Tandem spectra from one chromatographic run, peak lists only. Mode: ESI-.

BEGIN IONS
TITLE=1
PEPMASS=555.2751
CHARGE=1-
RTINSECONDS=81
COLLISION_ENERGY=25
555.2781 79
327.2362 74
301.9079 55
214.0222 100
174.9560 46
117.1500 24
END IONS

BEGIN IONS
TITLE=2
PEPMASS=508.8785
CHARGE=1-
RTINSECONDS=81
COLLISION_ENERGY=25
466.5387 6
304.9152 100
301.9470 8
288.9394 9
214.1476 12
214.1270 6
174.9556 42
171.7947 5
94.9864 5
82.1016 5
END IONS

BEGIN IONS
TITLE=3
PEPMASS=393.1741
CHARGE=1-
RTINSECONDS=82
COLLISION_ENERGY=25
325.1856 100
213.9076 16
192.1493 6
174.9564 6
162.1646 6
82.8987 5
END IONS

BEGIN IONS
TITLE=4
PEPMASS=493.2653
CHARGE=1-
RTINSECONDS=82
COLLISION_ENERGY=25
493.2608 100
460.0561 11
375.6607 10
294.8875 10
288.9381 23
174.9563 21
147.9576 9
END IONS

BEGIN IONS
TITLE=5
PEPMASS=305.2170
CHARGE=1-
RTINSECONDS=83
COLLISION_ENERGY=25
305.2164 19
174.9561 100
146.9609 18
END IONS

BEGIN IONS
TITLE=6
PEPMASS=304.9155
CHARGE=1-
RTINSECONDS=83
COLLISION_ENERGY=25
304.9150 3
174.9561 100
146.9609 18
END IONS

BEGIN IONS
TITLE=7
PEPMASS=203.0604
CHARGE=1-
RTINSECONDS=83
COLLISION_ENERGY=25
203.0602 20
175.9879 2
161.0131 100
158.9977 5
156.9990 19
129.0042 3
118.9659 9
114.9379 9
END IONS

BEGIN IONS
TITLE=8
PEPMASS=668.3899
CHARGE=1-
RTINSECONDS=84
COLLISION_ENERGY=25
301.9032 29
299.0845 27
248.3041 33
215.2475 63
203.1937 25
174.9556 100
139.8242 26
123.0419 24
117.1204 24
101.0236 40
END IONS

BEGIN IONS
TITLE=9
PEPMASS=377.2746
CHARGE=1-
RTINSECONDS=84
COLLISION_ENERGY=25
332.0944 56
240.9649 61
240.9294 52
212.9852 48
174.9554 62
157.0110 100
104.9534 100
END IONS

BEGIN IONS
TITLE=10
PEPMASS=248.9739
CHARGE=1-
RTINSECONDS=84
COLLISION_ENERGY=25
248.9742 100
221.1743 3
180.9732 2
180.9233 5
180.9122 10
112.9850 77
END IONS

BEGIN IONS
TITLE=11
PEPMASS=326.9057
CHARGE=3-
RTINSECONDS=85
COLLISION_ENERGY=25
315.6530 5
283.2459 11
242.9426 8
214.0042 17
190.9288 39
174.9562 100
146.9608 12
146.9385 37
139.5839 5
END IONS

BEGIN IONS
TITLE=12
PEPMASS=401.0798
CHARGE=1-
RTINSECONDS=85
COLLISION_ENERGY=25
390.2302 13
357.0891 68
331.1094 100
313.1006 39
248.9076 13
207.7690 10
180.9724 11
174.9566 12
112.9849 76
END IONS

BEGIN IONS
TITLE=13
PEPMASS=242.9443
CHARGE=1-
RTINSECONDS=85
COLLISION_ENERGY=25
174.9561 100
146.9609 28
END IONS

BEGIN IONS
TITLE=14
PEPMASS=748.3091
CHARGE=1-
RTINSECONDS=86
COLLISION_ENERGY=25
645.8408 7
386.5497 7
217.6440 8
143.7973 6
112.9850 100
104.5043 6
102.9564 8
END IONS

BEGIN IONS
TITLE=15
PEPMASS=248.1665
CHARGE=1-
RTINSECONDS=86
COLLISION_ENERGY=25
248.1666 100
220.1713 90
203.9823 4
202.0491 5
202.0036 38
180.9136 19
180.0672 25
146.9614 14
118.0507 5
112.9850 96
END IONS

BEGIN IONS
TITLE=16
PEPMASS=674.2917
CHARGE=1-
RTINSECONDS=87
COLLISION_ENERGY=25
497.6613 7
408.4968 6
180.9736 8
145.9779 8
112.9850 100
77.0051 6
END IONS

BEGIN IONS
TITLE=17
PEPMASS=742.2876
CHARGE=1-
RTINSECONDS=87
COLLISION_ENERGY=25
563.2984 15
263.8633 12
233.7356 11
215.8272 24
198.0887 13
196.1028 13
174.9561 100
146.9606 19
112.9853 95
77.0434 11
END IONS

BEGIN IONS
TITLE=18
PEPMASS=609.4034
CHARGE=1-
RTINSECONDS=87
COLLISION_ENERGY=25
524.2809 58
327.2341 79
316.2648 45
293.2488 60
241.0135 46
229.1937 56
196.0392 86
152.9963 100
END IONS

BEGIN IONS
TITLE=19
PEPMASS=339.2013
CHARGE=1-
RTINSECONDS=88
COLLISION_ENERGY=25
339.2014 100
224.9872 1
183.0130 1
126.9039 1
END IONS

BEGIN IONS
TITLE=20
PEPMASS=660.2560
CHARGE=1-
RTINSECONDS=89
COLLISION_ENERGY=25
592.2578 12
524.2809 100
327.2332 49
304.9221 6
301.9492 11
283.2442 21
250.7579 7
236.9394 8
196.0390 18
112.9846 9
END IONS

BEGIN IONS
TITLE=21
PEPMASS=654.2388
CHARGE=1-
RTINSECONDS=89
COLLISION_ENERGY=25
608.2317 100
447.1592 15
304.9177 13
298.0013 40
279.9911 11
214.0840 19
214.0600 18
196.0384 27
164.9269 10
133.8228 11
END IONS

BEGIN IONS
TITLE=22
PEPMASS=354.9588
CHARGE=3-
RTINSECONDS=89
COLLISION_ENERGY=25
776.1962 6
286.9711 18
218.9827 100
201.3839 6
95.7291 8
81.6429 6
END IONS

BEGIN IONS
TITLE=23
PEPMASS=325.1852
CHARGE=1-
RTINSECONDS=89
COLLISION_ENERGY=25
325.1852 100
213.9523 12
189.0085 5
188.9494 5
174.9560 8
END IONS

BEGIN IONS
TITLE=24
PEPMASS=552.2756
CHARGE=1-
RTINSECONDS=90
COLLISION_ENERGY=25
327.2345 100
283.2445 51
242.0801 7
242.0443 15
229.1967 10
224.0698 22
196.0381 6
168.0431 3
140.0116 12
78.9583 6
END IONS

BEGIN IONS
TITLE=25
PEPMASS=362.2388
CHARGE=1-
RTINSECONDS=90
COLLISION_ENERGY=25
362.2389 100
329.2372 1
294.8880 1
226.9673 2
206.0702 2
164.9267 3
158.9779 5
118.0229 1
81.9559 1
END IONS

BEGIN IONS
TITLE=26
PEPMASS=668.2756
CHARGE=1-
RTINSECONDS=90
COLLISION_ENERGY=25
301.8051 17
285.8651 15
215.2269 33
174.9563 100
147.9209 15
146.9607 28
115.0618 16
90.9313 15
END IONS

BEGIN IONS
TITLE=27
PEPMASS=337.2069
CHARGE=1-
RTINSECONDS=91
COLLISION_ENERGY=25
337.2072 100
301.9070 4
283.7863 2
261.9158 3
213.8337 7
206.9729 5
200.9670 4
132.9791 6
126.9048 5
94.0471 2
END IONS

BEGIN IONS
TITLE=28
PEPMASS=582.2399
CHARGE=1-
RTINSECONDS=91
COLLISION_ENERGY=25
582.2382 26
524.2814 100
329.2497 25
327.2343 80
283.2452 28
242.9449 19
214.1255 44
196.0400 20
174.9564 23
89.0238 25
END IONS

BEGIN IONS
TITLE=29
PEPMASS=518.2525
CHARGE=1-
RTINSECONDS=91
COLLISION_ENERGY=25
472.2108 11
459.2211 6
450.2646 53
418.8303 7
254.7776 6
253.2177 100
196.0381 14
163.8245 8
END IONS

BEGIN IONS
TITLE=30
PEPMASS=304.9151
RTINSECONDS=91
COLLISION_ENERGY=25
304.9156 4
174.9561 100
146.9609 18
END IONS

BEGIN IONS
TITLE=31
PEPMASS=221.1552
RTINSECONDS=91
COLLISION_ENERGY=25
221.1551 100
177.0348 3
154.0618 12
139.9419 2
91.9936 2
END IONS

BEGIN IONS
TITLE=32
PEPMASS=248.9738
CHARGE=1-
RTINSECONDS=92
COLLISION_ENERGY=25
248.9742 100
180.9734 2
180.9236 6
180.9120 9
112.9850 61
END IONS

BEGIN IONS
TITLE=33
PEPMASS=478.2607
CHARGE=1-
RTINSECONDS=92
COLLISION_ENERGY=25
253.2182 100
242.0810 2
224.0700 9
END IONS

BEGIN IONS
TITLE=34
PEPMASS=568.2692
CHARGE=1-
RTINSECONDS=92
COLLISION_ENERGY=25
568.2614 5
500.2812 45
494.4843 4
419.6692 4
303.2340 100
259.2451 8
214.0499 5
214.0286 8
196.0391 10
152.9954 6
END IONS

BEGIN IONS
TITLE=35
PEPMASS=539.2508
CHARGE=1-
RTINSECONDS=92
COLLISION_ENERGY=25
531.8306 3
479.2998 100
478.2992 6
336.8099 3
254.2215 83
253.2184 63
253.1889 4
225.0736 4
224.0698 10
216.2191 6
END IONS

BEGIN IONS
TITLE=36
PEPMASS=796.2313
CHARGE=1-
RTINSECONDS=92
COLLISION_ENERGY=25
524.2841 100
493.5218 41
165.1995 41
112.9851 53
END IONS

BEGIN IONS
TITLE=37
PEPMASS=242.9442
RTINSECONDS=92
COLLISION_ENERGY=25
174.9561 100
146.9609 28
END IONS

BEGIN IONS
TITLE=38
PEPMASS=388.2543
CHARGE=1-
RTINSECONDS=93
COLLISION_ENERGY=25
388.2545 100
174.9557 1
END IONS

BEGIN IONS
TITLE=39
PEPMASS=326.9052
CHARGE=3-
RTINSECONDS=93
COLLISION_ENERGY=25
839.2037 10
457.0432 9
283.2446 17
214.3393 22
190.9280 57
174.9558 100
146.9379 50
107.2748 7
90.4397 8
END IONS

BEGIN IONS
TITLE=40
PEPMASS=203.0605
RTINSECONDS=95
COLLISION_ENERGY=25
203.0613 20
184.8768 3
175.0662 3
161.0131 100
158.9975 5
156.9991 12
156.9570 2
118.9657 9
114.9381 9
END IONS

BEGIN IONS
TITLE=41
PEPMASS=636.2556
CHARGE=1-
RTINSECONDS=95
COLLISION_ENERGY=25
568.2642 18
500.2804 100
303.2336 66
301.9506 22
196.0380 12
174.9582 10
152.9965 11
112.9853 12
93.8831 11
77.9721 9
END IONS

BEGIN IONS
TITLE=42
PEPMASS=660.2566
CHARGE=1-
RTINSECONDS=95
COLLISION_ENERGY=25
524.2836 100
446.9726 23
388.2566 30
377.1109 25
327.2334 56
304.9164 23
289.8484 27
215.8359 38
196.0365 35
112.9852 49
END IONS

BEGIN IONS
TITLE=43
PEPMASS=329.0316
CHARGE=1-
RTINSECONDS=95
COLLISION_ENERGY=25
329.0353 15
285.0411 43
241.0499 96
214.1801 40
197.0611 100
192.9816 13
192.9287 27
174.9563 64
146.9233 36
90.9330 31
END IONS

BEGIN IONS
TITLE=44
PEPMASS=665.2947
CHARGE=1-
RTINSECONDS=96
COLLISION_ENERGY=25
597.3079 100
417.2391 13
375.0901 9
281.2506 18
241.0139 19
152.9961 11
END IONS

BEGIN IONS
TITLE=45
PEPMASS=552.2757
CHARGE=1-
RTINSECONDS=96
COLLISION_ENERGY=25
492.3080 30
327.2351 55
283.2453 26
267.2344 100
264.8728 7
242.0442 15
224.0692 9
214.0951 11
78.9581 8
END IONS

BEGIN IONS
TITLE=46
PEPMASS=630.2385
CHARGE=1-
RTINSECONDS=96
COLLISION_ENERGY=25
584.2341 100
534.0727 15
457.4090 16
298.0030 42
222.9334 15
196.0387 20
END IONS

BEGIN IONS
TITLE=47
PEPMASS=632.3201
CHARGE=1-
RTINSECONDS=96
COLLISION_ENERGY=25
495.9403 14
486.3951 15
213.7813 57
209.8015 14
112.9852 100
76.9975 15
END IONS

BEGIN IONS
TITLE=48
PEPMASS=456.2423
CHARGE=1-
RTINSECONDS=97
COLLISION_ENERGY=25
388.2542 100
220.0705 7
214.0103 13
213.9865 13
174.9561 22
94.8819 8
END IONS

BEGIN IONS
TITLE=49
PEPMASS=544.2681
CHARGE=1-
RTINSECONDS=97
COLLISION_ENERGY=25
544.2635 96
476.2816 44
457.2384 26
408.8736 25
408.5014 16
279.2350 100
278.9165 24
262.0102 17
216.0970 28
152.9957 97
END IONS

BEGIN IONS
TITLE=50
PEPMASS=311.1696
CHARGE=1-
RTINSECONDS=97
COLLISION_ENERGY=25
311.1700 9
282.8817 3
242.9444 4
174.9560 100
146.9610 9
END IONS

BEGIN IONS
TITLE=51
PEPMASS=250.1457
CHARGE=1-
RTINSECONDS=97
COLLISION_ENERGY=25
250.1458 100
160.9916 2
113.9884 2
112.9850 3
103.9199 2
END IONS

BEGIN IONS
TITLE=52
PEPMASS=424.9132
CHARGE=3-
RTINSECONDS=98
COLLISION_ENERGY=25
444.8798 17
419.8702 18
294.8870 22
288.9378 100
258.3949 16
214.9405 26
174.9563 47
169.6278 17
164.9278 21
158.9782 17
END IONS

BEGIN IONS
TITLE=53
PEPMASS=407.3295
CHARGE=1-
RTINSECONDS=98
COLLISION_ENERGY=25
407.3292 100
339.2015 31
214.0793 12
145.0976 7
140.8528 5
END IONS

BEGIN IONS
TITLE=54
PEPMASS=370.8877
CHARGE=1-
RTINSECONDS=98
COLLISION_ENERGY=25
303.7629 29
234.9120 39
209.7881 26
174.9564 68
166.9247 100
141.0051 22
END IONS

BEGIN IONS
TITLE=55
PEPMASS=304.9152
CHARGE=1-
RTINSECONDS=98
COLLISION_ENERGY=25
304.9156 3
174.9560 100
146.9609 18
END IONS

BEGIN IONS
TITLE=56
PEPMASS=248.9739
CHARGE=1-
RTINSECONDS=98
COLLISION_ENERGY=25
248.9741 100
213.8143 2
180.9727 2
180.9236 5
180.9121 11
112.9850 71
END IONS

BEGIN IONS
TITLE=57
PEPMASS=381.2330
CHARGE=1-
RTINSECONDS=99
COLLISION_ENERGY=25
381.2340 100
355.8537 3
304.1507 3
213.8663 7
213.8425 8
174.9558 5
END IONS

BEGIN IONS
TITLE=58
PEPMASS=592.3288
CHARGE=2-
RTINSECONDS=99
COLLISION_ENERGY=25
524.2832 100
388.8922 42
319.3357 33
304.9178 74
286.4662 36
279.2334 52
217.5591 31
174.9568 38
142.7787 31
89.5812 36
END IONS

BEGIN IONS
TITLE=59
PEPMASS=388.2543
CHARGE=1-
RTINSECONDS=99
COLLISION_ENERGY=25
388.2545 100
213.7915 1
213.7662 2
174.9555 3
END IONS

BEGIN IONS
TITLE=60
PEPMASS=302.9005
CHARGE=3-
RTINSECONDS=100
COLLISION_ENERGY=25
431.7921 10
411.4596 12
234.9146 12
233.9424 12
213.7280 38
174.9566 16
170.5562 11
166.9243 100
118.3957 10
END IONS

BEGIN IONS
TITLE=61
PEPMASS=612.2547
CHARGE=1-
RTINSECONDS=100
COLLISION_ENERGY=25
612.2563 32
544.2671 100
476.2781 38
419.1973 26
408.8754 48
405.0907 27
327.2344 39
283.2428 26
279.2350 33
152.9955 44
END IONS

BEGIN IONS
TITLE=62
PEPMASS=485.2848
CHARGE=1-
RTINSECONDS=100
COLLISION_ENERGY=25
485.2849 100
280.9241 2
269.0588 2
254.9509 2
212.9321 2
179.8175 2
174.9554 2
118.0426 2
113.0680 2
END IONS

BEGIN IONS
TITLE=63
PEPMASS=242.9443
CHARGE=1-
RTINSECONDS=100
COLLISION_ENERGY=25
174.9561 100
146.9609 26
END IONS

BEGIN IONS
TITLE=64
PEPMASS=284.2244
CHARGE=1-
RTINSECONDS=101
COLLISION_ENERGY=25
284.2244 100
275.3434 3
238.0160 30
215.0735 9
200.0989 3
148.9569 6
110.8518 3
END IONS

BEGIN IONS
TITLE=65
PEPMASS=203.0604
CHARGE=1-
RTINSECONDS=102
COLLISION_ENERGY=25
203.0610 22
201.0455 3
175.0646 3
161.0130 100
158.9975 4
156.9991 13
118.9656 9
115.9202 2
114.9381 10
END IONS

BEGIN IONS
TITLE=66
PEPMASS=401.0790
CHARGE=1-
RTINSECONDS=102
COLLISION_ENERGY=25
357.0891 69
333.1021 13
331.1097 100
313.0997 54
264.9351 14
248.9066 12
213.7862 37
180.9734 12
174.9567 19
112.9852 74
END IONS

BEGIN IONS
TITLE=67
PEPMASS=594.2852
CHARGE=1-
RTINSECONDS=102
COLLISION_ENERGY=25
526.2961 48
329.2507 100
301.9507 25
196.0384 20
174.9544 16
146.9853 13
END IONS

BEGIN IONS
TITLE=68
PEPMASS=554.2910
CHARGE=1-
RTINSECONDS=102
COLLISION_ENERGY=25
494.3223 11
329.2507 100
285.2616 8
269.2429 6
268.2401 6
267.2337 6
242.0447 7
224.0711 9
215.1788 11
140.0118 6
END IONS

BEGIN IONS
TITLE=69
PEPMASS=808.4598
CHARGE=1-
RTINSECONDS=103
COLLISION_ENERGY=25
808.4579 74
749.3860 36
535.2120 25
349.2472 23
344.3273 27
332.0251 23
311.1635 100
255.2340 57
94.9308 23
END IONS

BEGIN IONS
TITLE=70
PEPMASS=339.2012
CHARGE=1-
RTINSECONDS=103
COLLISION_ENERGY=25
339.2005 100
310.9250 7
214.8335 8
164.9272 6
END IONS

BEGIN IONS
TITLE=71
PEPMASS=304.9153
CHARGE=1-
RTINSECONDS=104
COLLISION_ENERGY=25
304.9148 4
174.9561 100
146.9609 17
END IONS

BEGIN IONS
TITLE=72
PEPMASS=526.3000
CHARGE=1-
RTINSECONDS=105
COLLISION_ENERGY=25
526.2952 31
475.7141 4
380.3774 4
329.2499 100
285.2603 19
241.2179 8
214.0489 7
196.0383 17
174.9562 7
97.8575 4
END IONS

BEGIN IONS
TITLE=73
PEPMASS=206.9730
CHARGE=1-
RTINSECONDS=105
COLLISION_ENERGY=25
206.9732 52
162.9827 100
118.9925 13
END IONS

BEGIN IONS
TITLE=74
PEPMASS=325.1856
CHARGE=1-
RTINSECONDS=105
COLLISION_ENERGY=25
325.1850 100
301.9445 11
189.0079 20
188.9487 6
174.9561 12
161.9519 5
146.9607 9
104.9535 6
96.0678 5
END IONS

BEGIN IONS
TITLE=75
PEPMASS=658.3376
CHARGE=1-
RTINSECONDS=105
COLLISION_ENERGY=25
403.6741 13
391.0519 11
214.9583 16
193.8243 11
174.9560 17
112.9849 100
END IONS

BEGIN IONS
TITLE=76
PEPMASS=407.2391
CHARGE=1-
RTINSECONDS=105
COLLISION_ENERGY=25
373.2509 100
290.2835 34
270.8903 42
170.8459 42
139.1383 29
END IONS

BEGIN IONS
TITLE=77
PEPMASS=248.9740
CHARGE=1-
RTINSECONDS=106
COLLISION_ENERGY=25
248.9742 100
205.1604 3
180.9735 2
180.9239 7
180.9122 14
112.9850 86
END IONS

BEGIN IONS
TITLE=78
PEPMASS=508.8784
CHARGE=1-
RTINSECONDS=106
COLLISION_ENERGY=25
486.0762 4
304.9153 100
281.2509 37
215.9540 7
190.9711 4
174.9562 49
152.9956 8
116.8855 4
END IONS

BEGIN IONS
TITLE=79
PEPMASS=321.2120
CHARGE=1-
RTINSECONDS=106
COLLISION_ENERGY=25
321.2118 100
302.9338 3
301.9406 3
264.8972 2
213.8515 6
191.9464 8
174.9561 48
146.9604 11
146.9381 3
96.9590 3
END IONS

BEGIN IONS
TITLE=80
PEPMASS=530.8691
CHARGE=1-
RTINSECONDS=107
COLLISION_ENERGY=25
473.2862 14
306.2530 100
305.2501 73
242.9441 39
224.0689 17
186.8499 12
174.9555 57
END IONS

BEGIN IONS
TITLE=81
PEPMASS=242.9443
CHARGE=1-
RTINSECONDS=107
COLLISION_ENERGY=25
174.9560 100
146.9608 26
END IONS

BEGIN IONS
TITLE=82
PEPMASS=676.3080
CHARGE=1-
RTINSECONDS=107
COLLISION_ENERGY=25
214.1190 20
139.1366 7
112.9849 100
110.1447 6
END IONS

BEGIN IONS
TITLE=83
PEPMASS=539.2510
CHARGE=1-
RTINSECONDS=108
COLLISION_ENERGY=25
493.2432 100
335.1571 18
214.0924 28
214.0705 36
160.8844 16
122.0098 16
END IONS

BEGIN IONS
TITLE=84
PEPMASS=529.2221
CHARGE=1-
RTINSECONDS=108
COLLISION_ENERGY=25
477.7184 69
262.9376 100
259.8066 70
231.9476 62
216.9171 85
174.9557 89
130.9059 76
END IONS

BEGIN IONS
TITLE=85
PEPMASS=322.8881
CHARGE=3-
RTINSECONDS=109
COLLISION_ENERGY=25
279.2493 15
255.2335 33
254.9232 73
215.3219 25
186.9300 51
186.9132 14
174.9557 100
116.8543 12
106.9278 14
102.9561 28
END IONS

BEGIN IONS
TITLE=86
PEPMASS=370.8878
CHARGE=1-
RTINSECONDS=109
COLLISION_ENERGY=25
234.9125 24
174.9567 43
166.9246 100
111.6600 16
103.3310 16
102.8312 14
100.8420 16
88.2362 15
END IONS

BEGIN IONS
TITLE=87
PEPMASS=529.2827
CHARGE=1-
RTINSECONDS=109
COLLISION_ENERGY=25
279.9507 83
213.7659 100
99.4776 96
END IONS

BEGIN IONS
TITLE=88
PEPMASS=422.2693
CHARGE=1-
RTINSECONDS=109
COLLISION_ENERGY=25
422.2697 100
290.2634 6
218.9834 14
215.0260 5
215.0051 8
196.0382 18
END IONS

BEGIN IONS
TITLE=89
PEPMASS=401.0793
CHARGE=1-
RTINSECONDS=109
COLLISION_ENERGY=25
357.0933 100
331.1095 87
313.0995 40
274.1756 13
264.8758 15
214.1356 22
214.1156 14
180.9735 20
174.9549 17
112.9851 82
END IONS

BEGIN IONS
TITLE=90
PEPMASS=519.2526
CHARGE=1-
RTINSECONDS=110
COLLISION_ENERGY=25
444.6530 86
406.1233 81
188.0220 77
175.0227 70
174.9564 100
77.0471 78
END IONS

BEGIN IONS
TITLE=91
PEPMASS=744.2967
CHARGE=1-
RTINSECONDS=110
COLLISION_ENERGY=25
217.9412 6
180.9733 9
149.0380 6
128.0546 5
112.9850 100
END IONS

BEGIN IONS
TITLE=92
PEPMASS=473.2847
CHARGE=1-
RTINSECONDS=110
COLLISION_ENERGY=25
473.2848 100
290.1656 1
268.8866 1
217.2418 2
148.1720 1
100.0897 1
END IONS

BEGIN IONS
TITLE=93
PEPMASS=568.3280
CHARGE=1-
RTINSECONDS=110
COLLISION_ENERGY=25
554.2463 6
508.3221 56
335.2247 6
283.2570 49
282.2534 50
281.2494 48
270.0762 8
255.2338 100
216.2525 6
168.0421 7
END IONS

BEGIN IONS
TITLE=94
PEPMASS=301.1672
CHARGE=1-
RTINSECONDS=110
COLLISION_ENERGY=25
301.1673 100
285.1354 4
255.2339 2
232.9184 2
217.0730 6
186.9391 2
174.9565 4
164.9272 29
136.9316 2
END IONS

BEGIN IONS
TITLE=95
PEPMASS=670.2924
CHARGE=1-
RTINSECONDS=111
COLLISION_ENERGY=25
301.9065 6
174.9562 100
146.9608 26
118.9658 5
END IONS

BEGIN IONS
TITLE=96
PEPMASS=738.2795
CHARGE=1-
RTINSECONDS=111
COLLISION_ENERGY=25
294.9257 4
242.9450 13
174.9562 100
146.9620 7
END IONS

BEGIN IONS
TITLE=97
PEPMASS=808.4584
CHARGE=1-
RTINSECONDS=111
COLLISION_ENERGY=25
808.4612 100
749.3879 61
675.3351 30
311.1638 80
255.2326 32
234.9993 25
174.9559 51
157.0639 23
96.0382 21
86.0877 24
END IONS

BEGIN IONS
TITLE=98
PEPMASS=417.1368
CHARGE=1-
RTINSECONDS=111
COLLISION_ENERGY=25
417.1369 100
387.7592 2
373.1463 6
320.9454 2
301.9062 3
281.2487 5
212.9331 3
151.8157 2
117.8680 2
80.8827 2
END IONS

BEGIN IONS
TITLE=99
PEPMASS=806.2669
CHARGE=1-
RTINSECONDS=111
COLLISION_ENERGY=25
462.0626 5
242.9439 35
214.0981 9
174.9559 100
162.2004 5
146.9623 6
END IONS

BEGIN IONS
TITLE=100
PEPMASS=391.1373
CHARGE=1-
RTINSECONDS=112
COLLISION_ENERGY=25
391.1378 100
255.2337 15
254.9247 6
199.8398 4
174.9565 8
134.8296 4
128.0797 3
112.9854 4
102.9560 5
89.0236 11
END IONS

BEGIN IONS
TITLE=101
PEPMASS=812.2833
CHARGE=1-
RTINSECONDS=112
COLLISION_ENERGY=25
438.2176 9
428.1922 9
248.9616 24
180.9729 22
179.2098 9
112.9849 100
END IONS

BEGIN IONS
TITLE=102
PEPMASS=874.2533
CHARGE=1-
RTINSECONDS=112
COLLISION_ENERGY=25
242.9442 51
205.2637 11
174.9563 100
120.8815 10
112.9852 12
END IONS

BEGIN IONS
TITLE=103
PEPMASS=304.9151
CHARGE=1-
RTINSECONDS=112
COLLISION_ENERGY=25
304.9146 3
174.9561 100
146.9609 16
END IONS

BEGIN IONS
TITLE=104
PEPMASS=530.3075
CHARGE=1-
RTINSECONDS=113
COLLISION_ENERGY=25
480.3116 54
432.8825 3
311.1242 4
305.2500 100
257.2614 4
255.2340 65
242.9464 7
234.8314 4
224.0707 12
174.9570 4
END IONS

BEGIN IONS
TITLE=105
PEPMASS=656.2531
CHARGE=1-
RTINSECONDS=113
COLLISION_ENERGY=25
656.2566 100
629.8749 14
603.0186 12
596.2837 40
502.4778 13
402.1462 14
304.9160 15
301.9026 21
255.2330 12
94.0129 12
END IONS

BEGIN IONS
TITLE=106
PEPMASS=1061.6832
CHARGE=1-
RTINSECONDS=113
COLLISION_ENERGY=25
506.3317 61
480.3136 100
301.9027 35
281.2509 85
188.1755 21
END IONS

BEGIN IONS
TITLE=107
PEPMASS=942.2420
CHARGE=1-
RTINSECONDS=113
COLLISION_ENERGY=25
796.3828 17
752.0771 15
394.0110 17
310.9341 26
242.9446 70
174.9563 100
125.9319 17
END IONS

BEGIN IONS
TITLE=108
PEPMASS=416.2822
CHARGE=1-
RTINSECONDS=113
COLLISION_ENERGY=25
216.5930 100
157.4415 66
155.7355 62
126.2165 62
122.7713 59
114.8282 72
114.1153 61
75.4386 68
END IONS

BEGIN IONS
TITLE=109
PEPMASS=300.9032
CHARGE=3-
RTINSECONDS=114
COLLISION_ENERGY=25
582.8467 5
408.9138 6
284.2986 6
255.2342 9
232.9142 11
186.9391 7
174.9560 18
164.9271 100
82.0611 6
75.7624 5
END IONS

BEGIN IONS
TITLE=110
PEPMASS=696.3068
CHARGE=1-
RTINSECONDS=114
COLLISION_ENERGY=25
455.9500 8
174.9563 100
146.9610 17
140.0662 7
135.9818 9
END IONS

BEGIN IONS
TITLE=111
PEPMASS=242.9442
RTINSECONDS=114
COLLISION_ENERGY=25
174.9561 100
146.9608 27
END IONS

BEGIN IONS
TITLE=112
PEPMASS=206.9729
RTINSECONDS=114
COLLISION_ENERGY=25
206.9733 49
162.9828 100
118.9925 14
END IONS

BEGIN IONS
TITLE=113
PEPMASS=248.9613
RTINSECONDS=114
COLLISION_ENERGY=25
180.9727 3
180.9238 8
180.9121 16
112.9850 100
END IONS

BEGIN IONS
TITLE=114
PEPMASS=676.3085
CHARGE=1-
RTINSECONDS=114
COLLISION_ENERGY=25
562.2513 3
480.3098 2
301.9536 2
180.9732 8
112.9850 100
END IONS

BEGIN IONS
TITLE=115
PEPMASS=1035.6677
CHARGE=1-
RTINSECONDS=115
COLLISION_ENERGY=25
585.2550 11
480.3117 100
255.2338 39
113.3573 9
107.3132 9
END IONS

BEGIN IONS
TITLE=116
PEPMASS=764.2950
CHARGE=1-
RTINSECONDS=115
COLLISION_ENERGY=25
350.7994 5
301.9062 8
282.0948 5
242.9442 12
231.9773 5
213.7770 20
200.9679 5
174.9560 100
146.9604 6
118.0571 5
END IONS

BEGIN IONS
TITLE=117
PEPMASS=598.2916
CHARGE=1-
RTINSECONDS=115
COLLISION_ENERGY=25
462.8113 16
372.7989 17
214.0173 40
178.1882 17
102.9560 100
END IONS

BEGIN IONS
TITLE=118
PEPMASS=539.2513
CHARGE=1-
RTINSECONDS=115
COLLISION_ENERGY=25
493.2453 59
480.3125 100
419.3104 31
401.9503 29
395.4664 31
255.2342 77
237.8208 30
END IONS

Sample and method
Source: Homo sapiens
Mass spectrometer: ABI Sciex 6600 TripleTOF
Study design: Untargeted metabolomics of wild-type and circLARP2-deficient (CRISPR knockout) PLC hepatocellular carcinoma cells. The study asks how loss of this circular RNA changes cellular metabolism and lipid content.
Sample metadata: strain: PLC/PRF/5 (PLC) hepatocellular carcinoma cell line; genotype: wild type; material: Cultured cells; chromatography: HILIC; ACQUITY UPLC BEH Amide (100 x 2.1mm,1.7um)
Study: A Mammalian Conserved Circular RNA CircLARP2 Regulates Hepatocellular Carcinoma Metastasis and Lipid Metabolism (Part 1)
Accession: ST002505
